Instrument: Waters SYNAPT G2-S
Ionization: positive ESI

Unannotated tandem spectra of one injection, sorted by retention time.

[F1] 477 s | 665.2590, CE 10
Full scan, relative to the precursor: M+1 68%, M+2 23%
- 665.257 : 100
- 184.969 : 66
- 393.188 : 60
- 172.954 : 54
- 116.947 : 48
- 403.108 : 43
- 571.585 : 40
- 623.313 : 40
- 131.070 : 32
- 160.991 : 29

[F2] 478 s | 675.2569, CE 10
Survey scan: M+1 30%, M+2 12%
- 675.256 : 100
- 545.205 : 6
- 442.277 : 2
- 583.067 : 2
- 658.961 : 2
- 645.151 : 2
- 462.920 : 1
- 505.011 : 1
- 344.705 : 1
- 607.581 : 1

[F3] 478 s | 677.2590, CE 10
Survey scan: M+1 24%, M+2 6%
- 677.259 : 100
- 438.512 : 18
- 403.498 : 14
- 669.116 : 13
- 556.193 : 11
- 635.644 : 10
- 522.293 : 10
- 495.859 : 10
- 579.638 : 9
- 613.801 : 9

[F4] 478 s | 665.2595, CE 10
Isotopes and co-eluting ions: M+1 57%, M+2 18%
- 57.068 : 100
- 315.029 : 68
- 209.012 : 66
- 469.502 : 60
- 345.041 : 51
- 78.080 : 34
- 80.911 : 32
- 246.101 : 32
- 305.250 : 32
- 577.940 : 32

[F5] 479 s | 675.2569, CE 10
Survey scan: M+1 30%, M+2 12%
- 675.259 : 100
- 475.764 : 3
- 666.699 : 2
- 334.001 : 1
- 443.994 : 1
- 55.036 : 1
- 104.914 : 1

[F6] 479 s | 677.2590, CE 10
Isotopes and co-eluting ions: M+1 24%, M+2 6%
- 677.257 : 100
- 395.799 : 18
- 601.528 : 17
- 396.952 : 12
- 482.931 : 12
- 619.662 : 9
- 478.256 : 8
- 545.877 : 7
- 538.776 : 7
- 440.229 : 7

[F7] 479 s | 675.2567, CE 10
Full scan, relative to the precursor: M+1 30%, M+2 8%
- 675.256 : 100
- 375.177 : 14
- 640.270 : 12
- 540.280 : 12
- 630.261 : 10
- 601.173 : 9
- 477.843 : 8
- 221.816 : 6
- 631.183 : 5
- 155.921 : 4

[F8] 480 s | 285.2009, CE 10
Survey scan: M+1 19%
- 285.200 : 100
- 242.072 : 47
- 244.876 : 40
- 239.140 : 37
- 267.208 : 32
- 163.072 : 30
- 236.824 : 28
- 181.867 : 27
- 191.230 : 27
- 250.291 : 27

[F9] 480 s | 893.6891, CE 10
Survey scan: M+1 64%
- 893.687 : 100
- 631.819 : 46
- 861.575 : 33
- 822.598 : 26
- 52.064 : 17
- 150.045 : 17
- 401.652 : 17
- 407.402 : 17
- 650.222 : 17
- 764.580 : 17

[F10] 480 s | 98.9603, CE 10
- 59.484 : 100
- 72.121 : 90
- 51.245 : 84
- 79.293 : 84

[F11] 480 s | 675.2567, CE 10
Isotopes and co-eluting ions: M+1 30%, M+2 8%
- 615.795 : 100
- 191.774 : 64
- 499.672 : 52
- 533.252 : 43
- 525.340 : 41
- 441.897 : 36
- 203.997 : 34
- 255.806 : 34
- 338.275 : 34
- 441.869 : 34

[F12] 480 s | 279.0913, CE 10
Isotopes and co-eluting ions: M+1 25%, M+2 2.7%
- 279.090 : 100
- 201.044 : 46
- 197.909 : 9
- 221.093 : 8
- 219.859 : 8

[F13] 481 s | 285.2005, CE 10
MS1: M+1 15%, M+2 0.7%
- 285.200 : 100
- 274.958 : 19
- 179.081 : 19
- 138.171 : 12
- 247.895 : 11
- 217.861 : 10
- 229.031 : 9
- 118.948 : 9
- 202.854 : 9
- 144.889 : 8

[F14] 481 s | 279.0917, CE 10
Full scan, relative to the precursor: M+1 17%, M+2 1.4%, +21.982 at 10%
- 164.798 : 100
- 279.089 : 69
- 201.045 : 44
- 130.920 : 32
- 202.050 : 16
- 167.947 : 14
- 171.863 : 11
- 199.894 : 10
- 240.884 : 10
- 238.961 : 9

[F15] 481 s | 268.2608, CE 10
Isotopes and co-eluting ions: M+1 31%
- 125.005 : 100
- 268.258 : 98
- 253.065 : 93
- 97.990 : 83
- 149.096 : 73
- 159.111 : 67
- 213.036 : 63
- 75.928 : 47

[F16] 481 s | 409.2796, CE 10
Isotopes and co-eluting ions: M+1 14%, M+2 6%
- 167.882 : 100
- 109.038 : 45
- 250.973 : 44
- 217.191 : 38
- 194.831 : 34
- 336.121 : 27
- 125.155 : 25
- 183.184 : 25
- 355.698 : 25

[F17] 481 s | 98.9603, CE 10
- 68.653 : 100
- 78.295 : 84
- 52.952 : 79
- 57.961 : 79
- 60.102 : 79
- 55.905 : 74
- 58.150 : 74
- 85.430 : 74

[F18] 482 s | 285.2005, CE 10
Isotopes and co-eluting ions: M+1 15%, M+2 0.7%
- 239.104 : 100
- 218.885 : 80
- 228.876 : 77
- 216.885 : 50

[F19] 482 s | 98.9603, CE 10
- 93.923 : 100

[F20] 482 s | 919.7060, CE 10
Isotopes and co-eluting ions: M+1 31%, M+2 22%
- 919.712 : 100
- 836.385 : 75
- 275.805 : 53
- 815.004 : 41
- 400.349 : 40
- 874.737 : 28
- 837.991 : 23
- 632.004 : 22
- 705.506 : 19
- 870.149 : 16

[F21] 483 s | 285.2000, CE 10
- 285.196 : 100
- 112.137 : 48
- 101.026 : 27
- 180.943 : 27
- 119.841 : 21
- 259.041 : 20

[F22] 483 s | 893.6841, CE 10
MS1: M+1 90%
- 893.691 : 100
- 601.515 : 25
- 693.487 : 19
- 440.430 : 17
- 874.738 : 14
- 731.391 : 12
- 601.154 : 12
- 397.203 : 11
- 405.701 : 11
- 441.906 : 11

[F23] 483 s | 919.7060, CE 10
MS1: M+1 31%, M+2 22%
- 919.704 : 100
- 831.771 : 72
- 584.906 : 57
- 213.920 : 48
- 714.470 : 42
- 811.488 : 29
- 248.972 : 27
- 328.828 : 22
- 663.745 : 22
- 761.820 : 20

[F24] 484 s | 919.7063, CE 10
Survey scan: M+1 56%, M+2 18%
- 919.705 : 100
- 323.827 : 56
- 332.230 : 49
- 823.698 : 48
- 679.992 : 42
- 870.532 : 42
- 536.742 : 38
- 897.355 : 28
- 479.159 : 26
- 811.526 : 26

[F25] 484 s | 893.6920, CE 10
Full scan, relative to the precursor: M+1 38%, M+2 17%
- 893.683 : 100
- 872.355 : 41
- 633.134 : 33
- 833.312 : 33
- 764.910 : 32
- 836.833 : 29
- 318.019 : 24
- 134.839 : 17
- 772.267 : 16
- 258.151 : 15

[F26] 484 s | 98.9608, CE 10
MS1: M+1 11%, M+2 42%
- 52.699 : 100
- 64.858 : 85
- 94.722 : 84
- 52.608 : 80

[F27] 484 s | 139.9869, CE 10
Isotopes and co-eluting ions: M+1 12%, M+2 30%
- 95.285 : 100
- 103.587 : 100
- 66.963 : 75
- 72.469 : 70

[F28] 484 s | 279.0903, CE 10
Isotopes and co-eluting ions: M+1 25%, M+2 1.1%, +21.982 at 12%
- 279.089 : 100
- 201.045 : 48
- 110.944 : 21
- 187.146 : 20
- 241.881 : 20
- 171.028 : 17
- 171.859 : 17
- 241.068 : 17
- 202.046 : 16
- 199.857 : 12

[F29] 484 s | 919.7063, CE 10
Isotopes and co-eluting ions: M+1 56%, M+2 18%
- 919.700 : 100
- 680.162 : 14
- 559.062 : 10
- 505.719 : 9
- 238.951 : 8
- 71.991 : 8
- 342.356 : 8
- 554.330 : 8
- 892.453 : 8
- 88.050 : 7

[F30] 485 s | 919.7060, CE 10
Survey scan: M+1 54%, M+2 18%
- 919.706 : 100
- 598.130 : 34
- 297.680 : 26
- 657.847 : 21
- 833.807 : 17
- 333.183 : 16
- 725.664 : 15
- 358.970 : 15
- 856.752 : 15
- 895.077 : 13

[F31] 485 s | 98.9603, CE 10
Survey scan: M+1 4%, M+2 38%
- 80.078 : 100

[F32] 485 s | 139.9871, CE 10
- 132.038 : 100
- 76.329 : 47
- 132.779 : 47
- 138.463 : 47
- 64.327 : 46
- 69.459 : 44
- 100.671 : 44

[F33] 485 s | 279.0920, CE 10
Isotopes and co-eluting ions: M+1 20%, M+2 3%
- 279.090 : 100
- 201.042 : 29
- 201.048 : 28
- 154.077 : 24
- 173.044 : 22
- 170.027 : 20
- 162.087 : 18
- 249.177 : 16
- 192.090 : 13
- 202.047 : 13

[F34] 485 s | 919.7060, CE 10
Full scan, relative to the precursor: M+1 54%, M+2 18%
- 919.707 : 100
- 851.267 : 59
- 614.066 : 39
- 767.404 : 20
- 435.931 : 16
- 845.413 : 13
- 229.967 : 12
- 480.500 : 12
- 790.244 : 12
- 830.695 : 12

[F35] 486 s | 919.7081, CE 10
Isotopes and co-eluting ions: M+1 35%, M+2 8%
- 919.709 : 100
- 201.774 : 33
- 893.699 : 26
- 496.701 : 12
- 589.000 : 12
- 391.474 : 11
- 524.399 : 10
- 903.731 : 10
- 855.730 : 9
- 756.473 : 9

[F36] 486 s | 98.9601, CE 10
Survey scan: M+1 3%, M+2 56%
- 70.620 : 100
- 78.370 : 100
- 71.440 : 88

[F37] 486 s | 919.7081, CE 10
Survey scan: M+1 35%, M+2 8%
- 919.705 : 100
- 741.288 : 16
- 68.000 : 15
- 502.156 : 15
- 113.891 : 10
- 916.432 : 8
- 716.256 : 6
- 744.093 : 6
- 72.011 : 6
- 113.875 : 6

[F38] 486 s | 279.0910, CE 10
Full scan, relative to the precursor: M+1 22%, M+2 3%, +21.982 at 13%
- 279.089 : 100
- 201.042 : 80
- 145.036 : 32
- 201.047 : 32
- 154.075 : 29
- 131.955 : 28
- 220.757 : 28
- 211.838 : 21
- 128.962 : 19
- 253.719 : 16

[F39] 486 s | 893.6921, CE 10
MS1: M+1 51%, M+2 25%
- 893.688 : 100
- 197.104 : 55
- 674.492 : 41
- 880.434 : 32
- 499.926 : 30
- 777.988 : 29
- 816.657 : 25
- 508.663 : 24
- 521.377 : 24
- 576.956 : 21

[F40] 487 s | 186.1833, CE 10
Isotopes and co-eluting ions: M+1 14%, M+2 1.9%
- 143.996 : 100
- 116.106 : 52
- 97.991 : 50
- 139.921 : 40
- 95.006 : 38
- 129.033 : 35

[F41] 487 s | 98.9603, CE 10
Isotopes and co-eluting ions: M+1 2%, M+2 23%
- 79.486 : 100
- 58.780 : 94
- 66.441 : 88
- 75.826 : 88

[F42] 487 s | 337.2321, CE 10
- 337.231 : 100
- 292.008 : 39
- 313.168 : 32
- 292.741 : 16

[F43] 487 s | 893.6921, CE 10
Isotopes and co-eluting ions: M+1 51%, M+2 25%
- 893.697 : 100
- 818.256 : 52
- 135.900 : 18
- 355.953 : 18
- 353.401 : 14
- 411.878 : 14
- 804.171 : 13

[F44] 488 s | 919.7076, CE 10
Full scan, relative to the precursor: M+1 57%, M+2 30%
- 919.707 : 100
- 177.796 : 40
- 232.237 : 36
- 720.558 : 32
- 894.699 : 30
- 903.742 : 29
- 363.449 : 25
- 879.718 : 24
- 898.711 : 24
- 258.960 : 23

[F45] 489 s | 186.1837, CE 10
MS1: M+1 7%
- 84.959 : 100
- 186.184 : 79
- 71.016 : 41
- 62.906 : 36

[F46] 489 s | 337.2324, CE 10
- 256.815 : 100
- 235.850 : 69
- 167.000 : 58
- 290.904 : 42
- 337.236 : 42
- 243.124 : 33
- 269.941 : 33

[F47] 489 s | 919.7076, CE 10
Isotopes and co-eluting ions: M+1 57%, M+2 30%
- 919.701 : 100
- 688.635 : 26
- 520.151 : 21
- 156.185 : 19
- 489.146 : 19
- 227.949 : 18
- 697.288 : 18
- 842.724 : 18
- 363.047 : 17
- 404.808 : 17

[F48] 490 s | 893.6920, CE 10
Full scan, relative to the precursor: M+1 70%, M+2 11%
- 893.690 : 100
- 92.978 : 15
- 319.005 : 15
- 338.711 : 15
- 480.284 : 15
- 892.125 : 15
- 50.038 : 14
- 73.997 : 14
- 89.124 : 14
- 505.102 : 14

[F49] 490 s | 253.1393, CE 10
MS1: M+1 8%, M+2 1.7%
- 253.138 : 100
- 214.916 : 98
- 109.986 : 67
- 181.148 : 67
- 156.080 : 61
- 196.883 : 50
- 160.969 : 43
- 150.182 : 37
- 143.103 : 35
- 85.023 : 33

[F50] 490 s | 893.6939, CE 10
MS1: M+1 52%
- 893.704 : 100
- 438.329 : 49
- 893.681 : 35
- 634.730 : 34
- 619.597 : 24
- 351.277 : 21
- 257.099 : 17
- 682.567 : 17
- 797.016 : 17
- 64.036 : 16

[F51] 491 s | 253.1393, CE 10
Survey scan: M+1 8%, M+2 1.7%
- 253.138 : 100
- 87.983 : 94
- 112.940 : 94
- 238.131 : 94
- 192.789 : 88

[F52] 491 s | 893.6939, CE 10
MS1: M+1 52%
- 893.692 : 100
- 769.882 : 38
- 820.836 : 29
- 579.687 : 24
- 519.985 : 20
- 653.086 : 20
- 554.395 : 12
- 63.022 : 11
- 102.913 : 11
- 539.521 : 11

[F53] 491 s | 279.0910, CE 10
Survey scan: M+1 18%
- 279.089 : 100
- 201.043 : 66
- 224.136 : 46
- 183.033 : 41
- 202.046 : 31
- 154.060 : 30
- 169.139 : 29
- 133.982 : 24
- 173.047 : 24
- 133.915 : 23

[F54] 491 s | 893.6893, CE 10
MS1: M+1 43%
- 604.295 : 100
- 210.037 : 39
- 893.698 : 35
- 264.946 : 34
- 891.112 : 29
- 326.089 : 20
- 437.840 : 18
- 679.956 : 14
- 888.071 : 13
- 93.088 : 13

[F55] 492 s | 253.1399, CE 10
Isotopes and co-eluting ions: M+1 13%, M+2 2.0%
- 127.103 : 100
- 65.000 : 95
- 176.150 : 83
- 167.915 : 70
- 155.860 : 65
- 215.042 : 65
- 74.086 : 61

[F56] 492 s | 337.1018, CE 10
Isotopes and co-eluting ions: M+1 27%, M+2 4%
- 337.103 : 100
- 249.259 : 8
- 320.188 : 7
- 324.024 : 6
- 236.823 : 6
- 68.008 : 6
- 258.215 : 6
- 193.135 : 5
- 243.861 : 5
- 155.900 : 5

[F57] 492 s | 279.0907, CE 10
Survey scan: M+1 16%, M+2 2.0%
- 279.087 : 100
- 201.046 : 26
- 89.869 : 14
- 202.050 : 13
- 87.895 : 9
- 167.035 : 8
- 149.953 : 8
- 69.954 : 6
- 135.976 : 6

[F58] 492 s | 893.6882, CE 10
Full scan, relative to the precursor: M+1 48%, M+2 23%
- 893.690 : 100
- 225.017 : 44
- 416.827 : 32
- 582.649 : 32
- 510.665 : 31
- 773.708 : 31
- 807.050 : 25
- 768.798 : 23
- 797.288 : 18
- 427.777 : 15

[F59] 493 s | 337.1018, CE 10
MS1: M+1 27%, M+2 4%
- 337.101 : 100
- 163.147 : 9
- 82.071 : 6
- 245.225 : 6
- 151.870 : 6
- 227.167 : 6
- 246.233 : 5
- 79.955 : 4
- 259.713 : 4
- 164.000 : 3

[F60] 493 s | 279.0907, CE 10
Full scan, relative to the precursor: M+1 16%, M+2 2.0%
- 279.089 : 100
- 201.043 : 67
- 176.219 : 18
- 131.881 : 15
- 241.947 : 14
- 202.044 : 11
- 149.978 : 8
- 193.872 : 7
- 180.916 : 7
- 203.051 : 7

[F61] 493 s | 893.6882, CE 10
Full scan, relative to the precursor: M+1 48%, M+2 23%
- 893.683 : 100
- 657.916 : 51
- 879.728 : 34
- 840.738 : 27
- 321.777 : 19
- 358.899 : 19
- 486.043 : 19
- 704.780 : 19
- 889.628 : 19
- 183.885 : 18

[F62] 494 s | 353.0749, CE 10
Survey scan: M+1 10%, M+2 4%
- 166.867 : 100
- 77.978 : 89
- 144.099 : 54
- 253.841 : 46
- 256.769 : 46
- 325.206 : 46
- 63.927 : 43
- 170.040 : 41
- 250.026 : 41
- 153.088 : 38

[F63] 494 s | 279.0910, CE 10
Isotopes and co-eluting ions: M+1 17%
- 166.930 : 100
- 279.090 : 85
- 201.044 : 77
- 95.003 : 32
- 202.040 : 25
- 173.052 : 14
- 98.094 : 12
- 198.940 : 11
- 209.157 : 11
- 261.133 : 11

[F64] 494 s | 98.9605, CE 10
- 50.394 : 100
- 62.052 : 100
- 66.286 : 100
- 68.841 : 100
- 75.317 : 100
- 50.475 : 99
- 84.919 : 93

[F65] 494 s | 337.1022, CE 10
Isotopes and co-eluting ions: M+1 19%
- 337.101 : 100
- 168.089 : 6
- 235.148 : 6
- 151.067 : 4
- 183.832 : 3
- 187.148 : 3

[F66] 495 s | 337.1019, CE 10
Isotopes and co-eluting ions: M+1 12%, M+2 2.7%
- 337.102 : 100
- 81.067 : 28
- 296.256 : 15
- 168.954 : 12
- 254.887 : 11
- 243.289 : 9
- 133.094 : 8
- 238.906 : 7
- 151.863 : 7
- 157.812 : 7

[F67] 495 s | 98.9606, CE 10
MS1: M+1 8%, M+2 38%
- 95.712 : 100
- 63.870 : 94
- 62.796 : 88
- 66.604 : 88
- 95.654 : 88

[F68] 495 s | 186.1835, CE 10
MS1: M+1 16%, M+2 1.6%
- 131.896 : 100
- 60.940 : 88
- 143.049 : 70
- 65.997 : 66
- 92.036 : 61

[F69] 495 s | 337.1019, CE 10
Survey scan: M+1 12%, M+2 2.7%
- 337.104 : 100
- 265.176 : 31
- 97.101 : 30
- 122.976 : 24
- 63.975 : 19
- 73.049 : 19
- 75.031 : 18

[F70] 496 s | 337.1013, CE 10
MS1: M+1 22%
- 337.101 : 100
- 98.103 : 75
- 319.151 : 30
- 294.016 : 21
- 242.102 : 19
- 214.973 : 17
- 237.077 : 15
- 215.889 : 14
- 229.884 : 13
- 144.074 : 12

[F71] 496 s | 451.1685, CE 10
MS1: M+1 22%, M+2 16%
- 175.974 : 100
- 436.279 : 27
- 451.165 : 25
- 451.174 : 23
- 51.054 : 12
- 141.989 : 11
- 85.992 : 10
- 296.189 : 10
- 370.800 : 10
- 435.993 : 10

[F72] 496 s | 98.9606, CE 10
- 84.583 : 100
- 75.241 : 94
- 77.099 : 94

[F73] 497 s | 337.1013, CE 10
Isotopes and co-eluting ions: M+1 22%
- 207.884 : 100
- 67.055 : 53
- 188.856 : 44
- 337.101 : 40
- 92.085 : 40
- 258.854 : 31
- 82.913 : 29
- 192.088 : 29
- 242.766 : 27
- 245.973 : 27

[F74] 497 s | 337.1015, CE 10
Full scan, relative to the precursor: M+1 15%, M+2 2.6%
- 119.887 : 100
- 171.858 : 55
- 325.856 : 47
- 337.104 : 36
- 197.097 : 29
- 270.116 : 26
- 173.150 : 23
- 205.881 : 23
- 211.005 : 23
- 222.988 : 23

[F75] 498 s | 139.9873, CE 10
- 102.011 : 100
- 56.964 : 58
- 90.137 : 48
- 96.951 : 45

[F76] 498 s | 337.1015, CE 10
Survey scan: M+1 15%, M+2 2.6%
- 265.098 : 100
- 101.878 : 42
- 150.050 : 42
- 184.035 : 42

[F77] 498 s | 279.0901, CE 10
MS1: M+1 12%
- 279.090 : 100
- 201.045 : 48
- 93.069 : 17
- 183.039 : 12
- 173.052 : 11
- 121.084 : 9
- 78.939 : 9
- 172.861 : 9
- 197.833 : 9
- 269.234 : 8

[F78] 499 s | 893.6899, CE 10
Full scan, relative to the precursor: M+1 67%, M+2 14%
- 893.686 : 100
- 786.124 : 18
- 836.457 : 16
- 597.254 : 9
- 163.863 : 9
- 315.144 : 8
- 315.703 : 7
- 786.638 : 7
- 566.268 : 6
- 688.931 : 6

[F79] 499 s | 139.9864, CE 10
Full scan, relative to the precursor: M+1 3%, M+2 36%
- 129.722 : 100
- 98.366 : 18
- 71.278 : 10
- 92.242 : 7
- 68.468 : 7
- 104.662 : 7
- 65.805 : 6
- 77.442 : 6

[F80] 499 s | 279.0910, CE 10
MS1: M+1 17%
- 279.090 : 100
- 201.044 : 50
- 234.153 : 13
- 149.020 : 8
- 247.057 : 7
- 234.295 : 7
- 255.007 : 7
- 89.867 : 6
- 163.986 : 6
- 170.823 : 6

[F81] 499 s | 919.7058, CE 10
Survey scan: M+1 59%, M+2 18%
- 919.701 : 100
- 829.502 : 19
- 560.008 : 16
- 789.921 : 15
- 375.393 : 12
- 623.684 : 10
- 342.393 : 8
- 553.336 : 8
- 809.030 : 8
- 909.423 : 8

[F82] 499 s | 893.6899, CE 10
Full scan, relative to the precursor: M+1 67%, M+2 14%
- 893.691 : 100
- 465.931 : 14
- 549.647 : 8
- 60.893 : 8
- 343.939 : 7
- 124.080 : 7
- 833.998 : 7
- 330.035 : 6
- 447.274 : 6
- 685.988 : 6

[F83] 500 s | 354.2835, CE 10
- 189.826 : 100
- 103.076 : 90
- 294.842 : 62
- 354.288 : 60
- 59.051 : 52
- 235.836 : 44
- 337.180 : 42
- 82.067 : 40
- 192.022 : 34
- 253.029 : 34

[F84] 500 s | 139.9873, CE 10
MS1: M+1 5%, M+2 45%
- 98.963 : 100
- 100.958 : 91
- 101.037 : 65

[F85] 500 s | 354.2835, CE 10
- 151.009 : 100
- 337.327 : 69
- 297.844 : 55
- 317.122 : 48
- 325.204 : 43
- 81.108 : 25
- 179.110 : 25
- 65.963 : 23
- 71.955 : 23
- 270.195 : 23

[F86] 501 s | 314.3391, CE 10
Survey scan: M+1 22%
- 314.339 : 100
- 197.803 : 34
- 262.901 : 32
- 179.847 : 27
- 168.943 : 17
- 181.122 : 15
- 181.104 : 14
- 226.975 : 14
- 178.955 : 12
- 183.070 : 12

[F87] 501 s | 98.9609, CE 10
- 61.007 : 100
- 57.389 : 94
- 88.770 : 94
- 74.110 : 93
- 51.131 : 88
- 69.815 : 88
- 88.207 : 88
- 71.790 : 82
- 91.216 : 82

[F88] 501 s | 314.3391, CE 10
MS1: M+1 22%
- 314.337 : 100
- 163.975 : 50
- 279.169 : 28
- 201.258 : 17
- 152.059 : 16
- 200.789 : 15
- 134.012 : 13
- 155.809 : 13
- 200.943 : 13
- 245.872 : 13

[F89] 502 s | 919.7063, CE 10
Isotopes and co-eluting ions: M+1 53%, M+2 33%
- 919.702 : 100
- 576.160 : 34
- 879.967 : 16
- 514.618 : 13
- 682.431 : 11
- 156.187 : 10
- 241.015 : 10
- 390.670 : 10
- 527.252 : 10
- 746.617 : 10

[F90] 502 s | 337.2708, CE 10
- 221.021 : 100
- 210.087 : 89
- 337.270 : 70
- 241.016 : 55
- 257.222 : 49
- 149.131 : 38
- 62.074 : 32
- 284.963 : 32
- 57.967 : 30

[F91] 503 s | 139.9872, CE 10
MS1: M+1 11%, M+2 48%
- 98.961 : 100
- 53.556 : 56
- 116.428 : 50
- 127.468 : 50
- 136.803 : 50
- 52.072 : 44
- 131.177 : 44

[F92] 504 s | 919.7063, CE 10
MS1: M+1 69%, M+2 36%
- 919.698 : 100
- 803.520 : 48
- 637.475 : 24
- 845.827 : 19
- 431.421 : 12
- 517.352 : 12
- 605.195 : 12
- 741.715 : 12
- 855.400 : 12
- 358.045 : 11

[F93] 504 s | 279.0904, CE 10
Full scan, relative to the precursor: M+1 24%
- 279.089 : 100
- 201.046 : 51
- 239.140 : 38
- 81.069 : 34
- 213.883 : 24
- 239.106 : 24
- 129.068 : 21
- 76.959 : 16
- 171.867 : 14

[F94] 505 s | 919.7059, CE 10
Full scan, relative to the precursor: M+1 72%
- 919.703 : 100
- 702.903 : 97
- 607.644 : 33
- 894.025 : 27
- 358.097 : 26
- 305.346 : 25
- 792.912 : 20
- 915.275 : 18
- 904.132 : 18
- 352.250 : 16

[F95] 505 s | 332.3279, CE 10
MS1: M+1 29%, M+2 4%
- 332.326 : 100
- 240.266 : 30
- 167.918 : 26
- 279.808 : 24
- 86.079 : 20
- 217.842 : 16
- 193.148 : 12
- 91.054 : 9
- 314.692 : 9

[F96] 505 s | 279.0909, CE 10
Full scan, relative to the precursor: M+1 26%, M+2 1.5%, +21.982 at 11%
- 279.088 : 100
- 201.044 : 83
- 173.051 : 34
- 202.051 : 14
- 113.870 : 13
- 123.002 : 11
- 232.017 : 10
- 172.035 : 9
- 212.830 : 8

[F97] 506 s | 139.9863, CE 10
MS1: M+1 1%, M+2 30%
- 119.746 : 100
- 131.485 : 94
- 75.457 : 88
- 114.091 : 88
- 73.288 : 82
- 75.466 : 82
- 105.539 : 82
- 136.969 : 82

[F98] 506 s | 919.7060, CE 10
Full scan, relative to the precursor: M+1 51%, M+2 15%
- 919.698 : 100
- 868.881 : 14
- 371.115 : 7
- 316.149 : 5
- 311.835 : 5
- 375.270 : 5
- 479.108 : 5
- 717.558 : 5
- 75.023 : 5
- 583.169 : 5

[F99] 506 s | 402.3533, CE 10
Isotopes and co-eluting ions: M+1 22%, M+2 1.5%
- 283.259 : 100
- 402.353 : 63
- 284.262 : 20
- 285.266 : 10
- 193.031 : 4
- 178.137 : 3

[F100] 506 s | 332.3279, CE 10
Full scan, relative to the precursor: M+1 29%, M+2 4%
- 332.325 : 100
- 250.861 : 28
- 91.056 : 19
- 112.141 : 17
- 240.267 : 12
- 73.105 : 11
- 255.099 : 11
- 322.732 : 11
- 110.996 : 11

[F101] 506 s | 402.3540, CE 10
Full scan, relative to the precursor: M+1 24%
- 283.258 : 100
- 402.351 : 50
- 283.264 : 31
- 284.260 : 15
- 320.280 : 11
- 90.935 : 9
- 113.956 : 7
- 260.898 : 7
- 366.165 : 6
- 345.201 : 5

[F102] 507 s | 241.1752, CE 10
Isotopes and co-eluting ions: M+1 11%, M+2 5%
- 239.147 : 100
- 125.016 : 39
- 72.146 : 28
- 101.834 : 28
- 79.195 : 26
- 98.554 : 26
- 107.266 : 26
- 67.196 : 25
- 67.730 : 25
- 76.833 : 25

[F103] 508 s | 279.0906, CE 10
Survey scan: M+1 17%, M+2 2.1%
- 201.046 : 100
- 133.016 : 93
- 183.036 : 74
- 234.971 : 55
- 95.006 : 50
- 175.864 : 45
- 262.146 : 45
- 216.271 : 40
- 171.863 : 38
- 172.867 : 38

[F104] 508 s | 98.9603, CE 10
- 93.318 : 100
- 59.130 : 75
- 76.748 : 75
- 81.427 : 75

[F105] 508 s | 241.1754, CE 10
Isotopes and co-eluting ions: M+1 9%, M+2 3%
- 182.045 : 100
- 226.158 : 82
- 169.063 : 42
- 97.017 : 39
- 115.053 : 39
- 158.968 : 37

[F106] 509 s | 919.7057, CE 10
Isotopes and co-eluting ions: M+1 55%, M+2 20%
- 919.697 : 100
- 803.143 : 15
- 711.195 : 10
- 281.220 : 9
- 802.449 : 8
- 689.490 : 7
- 123.878 : 6
- 570.708 : 6
- 730.361 : 6
- 866.407 : 6

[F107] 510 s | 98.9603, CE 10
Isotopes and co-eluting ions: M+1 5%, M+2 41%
- 74.386 : 100
- 70.958 : 20
- 52.625 : 13
- 71.318 : 13
- 53.353 : 11
- 78.581 : 11

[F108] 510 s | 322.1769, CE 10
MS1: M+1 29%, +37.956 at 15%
- 118.979 : 100
- 282.898 : 84
- 103.046 : 68
- 131.086 : 57
- 190.119 : 57
- 218.094 : 49
- 84.050 : 41
- 53.031 : 38
- 69.908 : 38
- 247.186 : 38

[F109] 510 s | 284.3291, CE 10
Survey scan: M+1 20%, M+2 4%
- 284.328 : 100
- 202.931 : 22
- 243.882 : 14
- 215.888 : 12
- 239.093 : 10
- 127.018 : 9
- 186.013 : 8
- 235.001 : 8
- 268.716 : 8
- 113.919 : 8

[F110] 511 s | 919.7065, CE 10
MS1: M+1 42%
- 919.698 : 100
- 919.718 : 66
- 532.099 : 21
- 715.631 : 21
- 571.155 : 20
- 63.947 : 19
- 800.641 : 19
- 513.020 : 16
- 461.271 : 14
- 654.650 : 13

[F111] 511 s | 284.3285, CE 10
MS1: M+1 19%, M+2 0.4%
- 284.327 : 100
- 160.921 : 14
- 189.866 : 10
- 241.057 : 10
- 111.962 : 9
- 187.860 : 8
- 215.907 : 8
- 127.018 : 7
- 249.811 : 7

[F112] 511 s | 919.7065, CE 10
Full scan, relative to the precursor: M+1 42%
- 919.697 : 100
- 702.485 : 11
- 811.830 : 9
- 740.801 : 7
- 883.157 : 7
- 212.963 : 7
- 906.537 : 6
- 680.812 : 6
- 736.845 : 6
- 657.005 : 5

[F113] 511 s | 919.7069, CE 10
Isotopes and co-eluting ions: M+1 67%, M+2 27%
- 919.700 : 100
- 691.432 : 50
- 576.161 : 49
- 587.978 : 37
- 486.782 : 32
- 807.736 : 31
- 893.680 : 31
- 516.554 : 29
- 606.180 : 28
- 775.507 : 28

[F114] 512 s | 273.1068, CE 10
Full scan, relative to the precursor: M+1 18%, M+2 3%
- 258.186 : 100
- 258.132 : 83
- 161.180 : 66
- 268.916 : 55
- 168.029 : 55
- 131.873 : 52
- 236.201 : 48

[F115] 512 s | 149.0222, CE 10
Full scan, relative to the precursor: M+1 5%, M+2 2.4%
- 149.025 : 100
- 65.038 : 68
- 136.867 : 56
- 129.973 : 50
- 84.047 : 47
- 94.122 : 44
- 109.951 : 44

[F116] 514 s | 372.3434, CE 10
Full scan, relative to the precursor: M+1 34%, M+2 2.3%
- 283.264 : 100
- 283.254 : 33
- 260.274 : 29
- 62.963 : 24
- 87.024 : 24
- 220.809 : 24
- 268.264 : 24

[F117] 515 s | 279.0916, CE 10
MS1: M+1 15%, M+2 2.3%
- 201.044 : 100
- 279.087 : 69
- 202.046 : 31
- 168.917 : 30
- 247.241 : 26
- 199.031 : 20
- 171.034 : 19
- 167.917 : 15
- 177.216 : 14
- 186.924 : 14

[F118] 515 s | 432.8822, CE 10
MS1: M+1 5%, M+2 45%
- 210.945 : 100
- 206.153 : 75
- 85.899 : 50
- 92.961 : 42
- 304.133 : 42
- 319.040 : 42
- 354.752 : 42
- 61.054 : 39
- 274.137 : 39
